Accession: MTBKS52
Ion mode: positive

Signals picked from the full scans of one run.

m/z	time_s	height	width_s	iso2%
786.196	293	1.7e1	7	-
870.127	293	1.4e1	4	-
793.198	293	4.4e1	3	-
624.283	293	3.7e1	2	-
649.105	293	2.1e1	3	-
341.138	294	1.9e1	4	-
525.138	294	3.1e1	2	-
663.320	294	1.6e1	5	-
463.125	295	4.3e1	3	-
414.081	295	1.7e1	6	-
851.272	295	2.8e1	4	-
607.162	295	2.1e1	5	-
658.193	295	1.7e1	3	-
111.982	296	1.3e1	5	-
790.192	296	1.1e1	5	-
112.962	296	6.1e0	5	-
596.290	296	3.6e1	6	-
321.067	296	3.4e1	3	-
789.167	297	2.3e1	4	-
158.007	297	1.6e1	6	-
717.200	297	1.6e1	3	-
319.052	297	1.4e1	4	-
429.121	297	1.2e1	3	-
581.163	297	4.5e1	5	-
219.107	297	1.7e1	5	-
733.177	297	9.1e0	6	-
495.135	298	4.3e1	5	-
451.155	298	1.1e1	5	-
184.982	298	7.1e0	3	-
141.960	298	3.0e1	5	-
195.069	298	1.3e1	3	-
393.216	298	1.2e1	4	-
110.019	299	1.7e1	4	-
589.175	299	9.1e0	4	-
155.002	299	8.3e0	4	-
169.974	299	1.1e1	5	-
141.965	300	3.2e1	4	-
113.967	300	4.7e1	21	-
831.232	300	2.1e1	5	-
596.172	301	4.4e1	9	-
